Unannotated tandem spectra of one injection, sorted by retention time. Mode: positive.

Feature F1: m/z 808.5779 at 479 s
Mass:
808.577 146.981 625.513 749.502 184.074 603.533 626.521 750.508 443.248 751.506 604.535 465.237 507.244 86.096 503.334 444.249 469.256 627.540 263.233 185.081 747.507 184.892 472.231 401.333 182.059 391.284 468.319 101.050
Height:
100 95 71 54 54 30 25 24 11 11 10 9 8 7 7 6 5 5 4 4 4 4 4 4 3 3 3 3

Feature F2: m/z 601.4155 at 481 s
Mass:
323.197 341.303 324.196 342.315 137.099 155.011 98.984 341.250 278.970 287.120 372.932 137.049 173.019 184.889 245.017 252.118 135.005 167.066 152.116 189.996 123.115 539.304 165.164
Height:
100 40 23 10 8 6 5 5 5 5 5 4 4 4 4 4 4 4 4 4 4 4 4

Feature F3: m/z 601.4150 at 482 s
Mass:
323.194 341.302 324.198 342.313 155.012 98.982 177.128 107.048 109.102 343.304 184.067 253.141 131.105 273.135 354.215 579.351 195.102 184.863 139.118 157.135 247.143 513.297 135.117 140.068 217.093
Height:
100 36 16 9 7 6 6 5 4 4 4 4 3 3 3 3 3 3 3 3 3 3 3 3 3

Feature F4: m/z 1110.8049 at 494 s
Mass:
782.568 783.571 784.572 780.547 723.493 781.552 724.501 785.561 808.594 783.424 786.564
Height:
100 50 13 6 6 4 3 2 1 1 1

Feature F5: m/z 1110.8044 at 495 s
Mass:
782.564 783.568 723.495 784.581 645.211 781.559 782.448 780.544 808.597
Height:
100 64 15 15 6 5 5 5 5

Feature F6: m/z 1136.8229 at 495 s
Mass:
808.581 809.581 810.602 749.497 371.201 782.552 808.469 805.401 219.173 804.440
Height:
100 35 15 7 6 5 5 5 4 4

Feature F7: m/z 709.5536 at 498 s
Mass:
353.266 379.280 354.267 380.280 350.221 349.211 123.081 184.074 351.139 707.483 353.186 148.996 345.139 355.269 193.090 353.925 156.011 97.065 191.122 351.235 377.273 361.169 99.048 184.050 218.053 179.117 237.114 486.208
Height:
100 71 21 18 11 10 5 5 5 4 4 4 4 4 4 4 3 3 3 3 3 3 3 3 3 3 3 3

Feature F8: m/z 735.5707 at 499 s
Mass:
379.280 184.072 380.283 185.078 349.207 381.290 313.272
Height:
100 48 21 5 3 3 1

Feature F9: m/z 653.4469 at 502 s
Mass:
349.210 325.205 123.115 299.132 179.100 350.206 233.146 189.048 335.228 125.086 217.112 99.077 373.206 374.132 435.420 141.093 140.067 232.107 197.110 226.953 285.134 329.213 109.100 208.932 337.126 346.131 346.172
Height:
100 12 11 10 10 10 8 8 6 6 6 6 6 6 6 6 5 5 5 5 5 5 5 5 5 5 5

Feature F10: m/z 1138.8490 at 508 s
Mass:
782.568 783.570 808.579 723.499 780.552 809.586 784.566 785.454 325.217 483.236 484.244 724.488 409.262 1053.573 781.538 788.418
Height:
100 44 36 20 16 14 13 7 7 6 6 5 5 5 4 4

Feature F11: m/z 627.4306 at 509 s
Mass:
325.207 349.206 326.210 177.088 423.389 297.145 345.211 244.953 293.131 595.447 541.226 255.193 184.893 197.072 235.157 209.062
Height:
100 15 13 7 7 6 6 6 6 5 5 5 5 5 5 5

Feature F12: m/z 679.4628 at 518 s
Mass:
351.226 375.224 352.228 184.072 376.216 136.051 349.202 543.434 353.168 247.161 235.018 369.238 432.271 479.216 140.153 351.173 371.158 137.047 501.367
Height:
100 23 15 9 6 6 6 6 5 5 5 4 4 4 4 4 4 4 4

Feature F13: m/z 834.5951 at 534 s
Mass:
146.983 834.595 778.609 832.587 184.072 651.530 649.515 775.525 776.595 652.532 773.512 654.618 86.098 650.504 652.600 777.601 774.509 650.582 777.541 502.323 779.606 774.573 629.546 655.603 653.594 327.228 341.302 164.996
Height:
100 91 77 73 71 67 58 55 45 32 28 27 26 26 24 24 23 16 15 15 15 14 14 12 11 11 11 11

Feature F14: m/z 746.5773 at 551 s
Mass:
184.071 135.006 385.232 385.166 606.534 130.098 296.899 357.020 354.958 385.211 226.955 308.290 443.249 143.075 721.952 189.049 247.244 351.172
Height:
100 15 10 7 7 7 7 7 6 6 6 6 6 6 6 5 5 5

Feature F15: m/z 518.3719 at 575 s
Mass:
361.188 305.127 417.249 135.004 362.189 109.104 473.313 121.105 332.258 418.251 244.946 173.036 307.188 386.107 197.079 95.085 431.332
Height:
100 46 35 21 18 12 10 7 6 5 5 5 5 5 5 5 5

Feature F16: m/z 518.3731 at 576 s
Mass:
361.189 417.250 135.004 362.196 305.130 473.308 244.974 249.064 418.256 474.322 175.036 315.002 279.159 306.123 432.241 175.982 307.128 113.058 257.112 405.429 417.133 345.171
Height:
100 35 22 18 18 11 9 9 8 5 5 5 5 4 3 3 3 3 3 3 3 3

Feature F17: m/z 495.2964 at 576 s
Mass:
495.292 135.000 158.966 381.819 139.111 363.774 149.029 215.895 155.112 493.203
Height:
100 12 11 8 7 7 5 5 5 5

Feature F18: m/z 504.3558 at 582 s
Mass:
347.174 291.112 235.050 348.175 403.241 375.170 236.057 184.886 292.108 292.134 179.113 348.136 319.106 195.102 125.021 404.253 186.877 107.963 162.051 347.120 460.296 329.297 217.113 501.274 221.033
Height:
100 84 44 22 14 7 7 7 6 5 4 4 3 3 3 3 3 3 3 3 3 3 3 3 3

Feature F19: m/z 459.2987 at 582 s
Mass:
235.051 291.111 347.177 292.118 236.053 159.021 147.114 134.998 95.050 312.131 348.173 161.094 457.242 93.074 293.116 365.173 223.028 162.132 276.082
Height:
100 77 32 21 18 10 8 4 4 4 4 3 3 3 3 3 3 3 3

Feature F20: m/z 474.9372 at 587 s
Mass:
347.176 135.001 403.238 200.951 270.977 291.112 459.298 348.180 404.242 473.382 153.051 97.068 210.994 221.110 341.296 158.962 123.077 345.275 209.015 151.082 211.126 277.132 319.107 247.099 415.308 421.460
Height:
100 64 44 20 20 19 15 14 12 7 5 5 4 4 4 4 4 4 4 4 4 4 4 4 4 4

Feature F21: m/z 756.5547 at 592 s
Mass:
184.073 756.561 146.983 185.077 135.003 315.010 213.104 480.339 184.042 378.203 697.460 136.045 276.934 113.060 167.068 251.167 296.131 249.149 128.960 450.927 261.145 441.230 181.084 117.094 207.093 304.969 552.513 754.393
Height:
100 77 12 9 8 6 6 5 5 4 4 4 4 3 3 3 3 3 3 3 3 3 3 3 3 3 3 3

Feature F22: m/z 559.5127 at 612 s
Mass:
559.511 135.003 90.977 179.110 162.999 216.918 285.020 239.117 357.146 158.967 557.430 309.129 557.397 123.041 355.162 544.121 137.002 136.007 281.081 125.046 306.087 327.178 351.181 184.882
Height:
100 3 3 3 3 2 2 2 2 2 2 2 2 2 2 2 2 2 2 2 2 2 2 2

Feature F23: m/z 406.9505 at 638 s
Mass:
135.004 237.110 179.102 235.090 181.087 351.169 270.976 179.069 265.146 405.248 277.139 351.116 247.052 176.072 139.107 175.032 321.212 137.061 203.003 137.098 209.087 173.017 170.050 338.203 135.082 145.089 327.177 331.221
Height:
100 14 14 9 9 9 8 8 7 7 7 7 7 7 7 7 7 7 6 6 6 6 6 6 6 6 6 6

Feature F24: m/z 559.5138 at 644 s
Mass:
559.511 158.961 101.072 111.011 176.061 557.370 135.004 237.097 104.108 293.111 253.876 136.002 223.092 293.166 161.136 216.926 221.076 123.081 337.224 231.056 305.059 130.961 135.985 189.047 301.172
Height:
100 12 8 8 8 7 7 6 6 6 6 6 6 6 6 6 6 5 5 5 5 5 5 5 5

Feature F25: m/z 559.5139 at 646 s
Mass:
559.512 226.949 176.064 189.164 135.003 195.094 134.984 189.015 218.080 321.166 448.263 132.984 136.001 557.473 261.214 325.211 229.042
Height:
100 13 10 10 8 7 6 6 6 6 5 5 5 5 5 5 5

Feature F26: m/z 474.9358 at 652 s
Mass:
135.004 270.977 473.401 158.960 200.952 137.058 347.170 144.993 473.335 205.048 159.046 204.986 443.246 107.090 409.152 134.021 317.089 268.126 269.141 291.119
Height:
100 31 13 12 10 9 9 8 8 7 7 6 6 6 6 5 5 5 5 5

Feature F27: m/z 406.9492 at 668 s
Mass:
135.003 405.177 202.984 193.089 405.284 221.115 203.062 296.157 184.890 259.168 271.105 197.063 135.998 159.032 263.086 391.174 213.046 154.062 405.252 211.095
Height:
100 15 14 10 9 8 8 6 6 6 6 5 5 5 5 5 5 4 4 4

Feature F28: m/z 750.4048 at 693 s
Mass:
709.386 711.382 710.382 712.390 135.001 351.135 158.966 713.386 176.067 293.125 309.019 277.064 709.312 275.153 303.042 299.139 147.115 132.972 747.458 165.085 115.078 207.089 255.124 327.047
Height:
100 59 48 18 9 8 7 7 6 6 6 6 6 5 5 5 5 5 5 5 5 5 5 5

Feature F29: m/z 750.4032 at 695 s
Mass:
709.381 710.382 711.385 712.387 226.951 270.979 135.007 135.116 197.079 391.200 525.272 195.098 654.299 269.133 361.262 147.004 467.147 477.067 709.268 423.230 283.109 413.039 365.073 750.413 231.063 267.120 296.115 99.044
Height:
100 62 54 23 9 8 5 5 4 4 3 3 3 3 3 3 3 3 3 3 3 3 3 3 3 3 3 3

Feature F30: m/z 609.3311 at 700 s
Mass:
135.004 270.978 226.950 200.951 123.042 237.109 283.265 253.101 158.966 295.152 195.098 607.324 175.033 176.065 181.082 209.073 134.019 282.283 205.043 193.085 293.130 565.575 367.172 307.156 211.093 179.073 338.967 165.058
Height:
100 72 43 42 25 23 22 21 17 17 14 14 13 13 12 12 11 11 11 11 10 10 10 10 10 10 9 9

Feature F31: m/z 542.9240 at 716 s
Mass:
135.003 270.975 200.952 540.534 123.043 256.263 226.950 202.990 181.082 136.008 195.100 237.112 223.091 158.966 541.287 137.059 235.132 121.063 90.979 409.213 161.017 251.124 197.080 257.265 311.296 295.149 541.420 139.070
Height:
100 38 16 14 10 10 9 8 8 7 7 7 6 6 6 5 5 5 5 5 4 4 4 4 4 4 4 4

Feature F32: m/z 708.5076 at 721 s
Mass:
551.327 607.393 495.267 663.450 552.329 608.397 664.459 496.270 439.201 553.340 665.458 609.408 497.269 135.005 90.979 132.987 315.148 327.079 609.346 158.965 554.348 456.102 706.371 169.028 610.388 440.223 639.492 477.256
Height:
100 88 65 42 39 36 19 19 11 11 5 5 4 3 3 3 2 2 2 2 2 2 2 2 2 2 2 2

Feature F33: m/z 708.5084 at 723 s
Mass:
607.393 551.327 663.455 495.265 608.397 664.458 552.330 496.270 439.200 665.464 553.342 609.402 497.274 664.391 226.954 405.330 191.030 607.263 295.150 383.139 179.070 610.403 134.992 405.227 153.052 293.099 608.333 345.192
Height:
100 91 88 64 54 45 34 16 10 8 7 7 3 3 2 2 2 2 2 2 1 1 1 1 1 1 1 1

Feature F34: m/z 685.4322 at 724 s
Mass:
685.436
Height:
100

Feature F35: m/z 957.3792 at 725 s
Mass:
226.952 295.150 293.167 293.133 685.438 297.128 291.165 686.450 296.152 297.165 227.957 291.123 294.939 753.409 299.149 298.003 294.134 298.969 315.974 237.117 158.968 292.143 749.408 165.089 299.096 177.128 257.080 296.119
Height:
100 77 24 24 22 11 10 9 9 9 7 6 6 6 5 5 5 5 5 5 5 5 5 5 4 4 4 4

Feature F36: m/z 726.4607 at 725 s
Mass:
685.435 686.439 687.444 688.439 703.452
Height:
100 49 11 2 1

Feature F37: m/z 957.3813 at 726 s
Mass:
226.951 295.151 293.137 294.936 685.439 295.116 158.962 293.170 90.977 230.989 298.971 762.377 181.084 430.912 372.910 249.103 665.917 772.320
Height:
100 45 29 20 15 12 9 9 7 6 6 6 6 5 5 5 5 5

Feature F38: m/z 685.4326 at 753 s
Mass:
685.433 615.494 616.497 176.063 251.126 95.089 295.151 173.022 321.128 135.001 243.054 133.101 181.087 312.299 455.237 237.115 90.977 267.121 158.967 226.949 167.079 211.093 349.172 227.952 479.064 241.081 253.117 371.345
Height:
100 31 15 10 7 6 6 6 6 6 5 5 5 5 5 5 5 5 5 5 5 5 5 5 5 5 5 5

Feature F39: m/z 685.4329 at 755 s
Mass:
685.432 615.493 616.498 90.979 370.091 345.203 254.148 269.133 359.251 617.491 122.031 307.117 189.048 616.450 275.161 397.180 347.109 183.056 216.925 144.013 683.422 135.006 522.072 237.116 319.037 226.937 277.103 317.174
Height:
100 24 24 9 8 7 7 6 6 6 5 5 5 5 5 5 5 5 5 5 5 5 4 4 4 4 4 4

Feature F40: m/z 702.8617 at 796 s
Mass:
226.951 158.963 362.924 294.940 430.913 227.956 291.907 196.141 497.244 431.913 123.045 200.957 226.882 90.978 568.834 197.079 368.900 428.881 228.955 268.977
Height:
100 17 15 8 7 3 2 2 2 2 1 1 1 1 1 1 1 1 1 1

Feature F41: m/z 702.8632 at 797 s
Mass:
226.950 158.964 362.926 430.907 227.951 294.942 200.956 184.077 363.938 90.980 226.902 499.916 566.820 140.070 313.033 326.984 448.906 84.081 228.957 362.882 182.083 640.795 225.065 279.160 655.801 594.127
Height:
100 20 14 5 5 4 2 2 2 2 2 2 2 1 1 1 1 1 1 1 1 1 1 1 1 1

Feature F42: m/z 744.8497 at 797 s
Mass:
200.951 336.925 226.952 404.916 472.916 268.942 650.840 200.923 280.901 310.927 378.917 362.926 174.961 582.878 202.961 158.960 448.910 176.053 474.933 201.956 270.971 660.840 144.010 213.119 227.952 313.136
Height:
100 56 20 14 11 7 6 5 5 5 5 4 4 4 4 3 3 3 3 3 3 3 3 3 3 3

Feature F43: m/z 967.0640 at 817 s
Mass:
922.009 923.022 924.027 840.445 229.120 299.104 134.996 854.710 629.760 249.109 941.492
Height:
100 21 13 9 5 5 5 5 5 5 5

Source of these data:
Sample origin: Mus musculus
MS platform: maXis 4G
Preparation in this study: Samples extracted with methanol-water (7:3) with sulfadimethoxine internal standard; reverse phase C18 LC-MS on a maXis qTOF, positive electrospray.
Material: jejunum
Extract: methanol-water (7:3)
Treatment: vehicle
Title: Bile acids gavage experiment
Tags: bile acids, mice
